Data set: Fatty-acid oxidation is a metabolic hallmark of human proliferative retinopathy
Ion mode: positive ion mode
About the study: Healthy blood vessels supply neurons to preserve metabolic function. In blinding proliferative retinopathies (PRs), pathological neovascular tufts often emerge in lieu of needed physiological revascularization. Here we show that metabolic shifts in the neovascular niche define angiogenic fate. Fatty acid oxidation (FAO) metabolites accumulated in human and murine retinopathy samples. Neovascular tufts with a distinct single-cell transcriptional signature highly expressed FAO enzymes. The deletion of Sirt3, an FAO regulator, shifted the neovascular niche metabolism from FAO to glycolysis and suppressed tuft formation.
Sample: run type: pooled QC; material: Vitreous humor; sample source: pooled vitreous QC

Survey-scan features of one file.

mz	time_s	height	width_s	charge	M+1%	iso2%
126.022	363	3.8e6	2	-	-	-
146.980	363	2.7e6	7	-	-	-
126.022	364	1.7e7	3	-	-	-
158.027	364	4.0e6	14	-	-	-
182.985	365	1.1e7	51	1	5	7
141.959	365	6.9e6	3	-	-	-
289.227	365	3.7e6	4	1	16	-
110.020	365	2.0e6	6	-	-	-
130.159	366	4.8e7	3	1	5	-
353.222	366	2.9e6	3	1	21	3
198.185	366	2.8e6	14	-	-	-
126.022	367	1.7e7	3	1	2	5
144.982	367	8.0e6	2	-	-	-
365.105	367	4.5e6	5	1	10	2
203.139	367	3.9e6	4	1	8	-
130.159	368	1.2e8	5	1	0	-
131.162	368	1.0e7	4	1	4	-
144.982	369	1.0e7	4	-	-	-
146.980	370	5.7e6	7	-	-	-
203.052	371	5.7e6	6	1	7	1
144.982	372	2.1e7	3	1	5	47
146.980	374	9.6e6	4	1	5	-
74.096	374	3.1e6	18	-	-	-
141.959	374	4.4e6	7	-	-	-
369.384	374	2.0e6	4	1	22	2
144.982	375	2.3e7	5	-	-	-
158.027	375	3.5e6	10	-	-	-
268.191	376	3.1e6	4	1	14	-
74.096	377	3.3e6	6	-	-	-
198.185	378	2.9e6	11	-	-	-
273.127	379	2.8e6	4	1	12	3
235.180	379	1.4e8	4	1	15	1
141.959	379	6.3e6	6	-	-	-
74.096	380	3.3e6	2	-	-	-
74.096	384	3.8e6	3	-	-	-
158.027	385	3.1e6	16	-	-	-
304.154	385	2.2e6	25	-	-	-
74.096	385	3.5e6	3	-	-	-
198.185	386	2.8e6	19	-	-	-
292.191	386	3.3e6	3	1	17	1
365.105	389	2.9e6	7	1	13	2
74.096	389	3.8e6	6	-	-	-
124.087	390	2.3e6	5	-	-	-
114.066	391	2.7e6	2	-	-	-
227.175	391	2.0e6	4	2	25	-
453.343	391	1.5e7	4	1	26	3
136.048	391	3.4e6	2	-	-	-
101.071	392	2.3e6	15	-	-	-
171.149	392	2.2e6	68	-	-	-
115.069	393	9.0e6	2	-	-	-
268.154	393	5.3e6	5	1	13	-
289.047	393	2.6e6	6	-	-	-
141.958	394	5.9e6	6	-	-	-
114.064	394	4.5e6	3	1	4	9
136.048	395	4.6e7	4	1	4	-
115.069	395	3.2e7	4	1	1	-
227.125	395	2.6e7	4	1	7	-
249.107	395	9.1e6	5	1	9	-
115.063	395	7.1e6	5	1	4	-
86.071	396	2.2e6	4	-	-	-
114.066	396	7.0e8	4	1	0	-
136.048	396	3.7e7	4	-	-	-
188.070	397	7.3e6	3	1	10	-
205.097	397	4.9e6	4	1	13	-
141.959	399	4.3e6	4	-	-	-
214.089	399	1.3e7	4	-	-	-
74.096	399	6.0e6	9	-	-	-
158.027	399	2.6e6	5	-	-	-
101.071	400	2.3e6	10	1	4	-
124.087	400	2.2e6	9	-	-	-
144.982	400	1.8e6	28	1	4	46
146.092	401	3.0e6	4	1	5	1
760.585	403	3.5e6	4	1	43	11
74.096	404	7.1e6	6	-	-	-
74.096	407	7.7e6	2	-	-	-
74.096	408	8.0e6	3	-	-	-
166.086	408	3.4e6	2	-	-	-
120.081	408	2.2e6	2	-	-	-
214.089	409	1.1e7	30	-	-	-
158.027	409	2.2e6	7	-	-	-
210.050	410	3.2e6	5	1	9	-
167.089	410	2.2e6	4	1	4	-
174.136	411	1.9e7	4	1	10	1
173.130	411	1.9e6	4	1	5	3
127.125	411	1.8e6	3	1	7	-
218.100	411	2.6e6	3	1	8	-
120.081	412	1.4e7	5	-	-	-
128.131	412	8.1e6	4	1	8	-
74.096	413	8.5e6	6	-	-	-
158.027	413	1.8e6	5	-	-	-
128.131	413	3.7e6	3	-	-	-
165.055	413	2.1e6	2	-	-	-
74.096	414	8.1e6	2	-	-	-
182.081	414	6.0e6	4	1	9	-
226.045	414	2.8e6	4	1	9	-
74.096	415	8.8e6	2	-	-	-
158.027	418	1.9e6	15	-	-	-
74.096	418	8.6e6	2	-	-	-
198.185	419	2.5e6	20	-	-	-
101.071	419	2.1e6	6	-	-	-
74.096	422	9.1e6	4	-	-	-
132.102	425	2.0e7	3	1	7	-
176.066	425	4.4e6	4	1	6	-
74.096	427	8.3e6	2	-	-	-
86.096	427	7.0e6	3	-	-	-
150.058	428	2.4e6	2	-	-	-
74.096	429	8.8e6	3	-	-	-
198.185	430	2.5e6	13	-	-	-
192.159	431	8.7e6	4	1	10	1
74.096	431	9.6e6	3	-	-	-
172.133	432	2.8e6	4	1	9	-
74.096	433	1.4e7	2	-	-	-
176.066	433	2.4e6	3	1	6	-
74.096	434	1.5e7	2	1	5	-
74.096	434	1.7e7	2	1	5	-
132.102	435	7.2e6	3	1	6	-
74.096	435	1.7e7	4	1	5	-
86.096	435	5.2e6	4	-	-	-
226.951	437	6.8e6	2	1	11	-
158.964	437	2.5e6	2	-	-	-
214.089	438	9.8e6	5	-	-	-
90.977	439	2.3e7	2	-	-	-
90.977	439	4.6e7	2	-	-	-
294.939	439	5.9e6	2	-	-	-
90.977	441	8.4e7	2	1	1	-
158.964	441	1.2e8	3	1	2	1
226.951	442	3.3e8	6	1	3	1
90.977	442	9.3e7	3	1	1	-
430.913	442	5.9e7	5	1	6	2
362.926	442	5.3e7	5	1	5	2
498.901	442	2.9e7	5	1	7	2
566.888	442	2.0e7	5	1	8	3
634.876	442	1.5e7	5	1	11	4
130.109	442	3.5e6	4	1	5	-
702.863	442	1.2e7	5	1	11	5
770.850	442	1.0e7	5	1	13	4
158.964	443	1.2e8	4	1	2	1
294.939	443	1.3e7	5	-	-	-
90.977	444	8.4e7	4	-	-	-
74.096	444	4.2e6	4	-	-	-
269.126	446	1.3e7	4	1	13	1
247.144	446	5.5e6	4	1	13	1
74.096	447	5.4e6	3	-	-	-
88.076	447	2.9e6	2	-	-	-
88.076	448	6.1e6	3	1	4	-
74.096	448	5.5e6	9	-	-	-
162.050	448	2.1e6	2	-	-	-
165.113	448	1.9e6	6	-	-	-
72.081	449	3.4e6	2	-	-	-
162.050	450	1.4e7	2	1	6	-
298.025	450	6.7e6	5	1	7	1
80.131	450	3.2e6	2	-	-	-
372.186	450	2.1e6	3	1	14	-
118.086	451	1.7e7	2	1	5	-
72.081	451	1.6e7	2	1	4	-
369.098	451	3.2e6	4	1	11	1
416.212	452	2.8e6	3	1	14	2
118.086	452	1.7e7	4	-	-	-
72.081	452	1.7e7	4	1	4	-
126.136	452	8.8e6	3	1	6	1
170.100	452	4.4e6	5	1	5	-
377.148	452	1.8e6	4	1	12	-
80.131	453	6.8e6	2	1	4	-
126.136	453	9.0e6	4	1	6	1
306.075	453	2.1e6	5	1	6	2
202.180	454	2.5e6	4	1	11	-
80.131	454	4.7e6	3	-	-	-
90.977	454	1.9e6	5	-	-	-
141.959	454	1.9e6	9	1	3	-
460.239	454	1.8e6	4	1	17	3
158.964	455	2.1e6	7	-	-	-
214.089	455	1.2e7	7	-	-	-
165.113	456	1.9e6	10	1	9	-
74.096	457	4.4e6	2	-	-	-
182.985	457	4.3e6	9	1	4	8
74.096	458	4.6e6	2	-	-	-
158.027	459	2.4e6	19	-	-	-
122.924	461	2.5e7	2	1	1	1
274.873	462	5.3e6	5	1	3	20
190.912	462	1.9e6	3	1	2	14
122.924	463	3.8e7	4	1	1	15
206.886	463	1.8e7	4	1	2	21
290.847	463	1.2e7	4	1	3	30
181.961	463	2.7e6	2	-	-	-
195.977	464	4.6e6	5	1	4	13
181.961	464	4.2e6	4	1	3	13
120.065	465	2.0e6	5	1	4	-
122.924	467	5.5e6	4	-	-	-
320.075	468	2.5e6	4	1	11	6
74.096	469	4.2e6	3	-	-	-
282.120	469	3.2e6	4	1	11	-
182.985	469	5.0e6	6	1	2	5
74.096	471	4.7e6	9	-	-	-
90.055	471	1.8e6	2	-	-	-
165.967	471	5.1e6	4	1	3	14
158.027	471	2.5e6	17	-	-	-
90.055	472	3.5e6	4	1	3	-
120.102	474	2.6e6	2	-	-	-
246.170	476	4.4e6	5	1	12	1
74.096	477	4.9e6	8	-	-	-
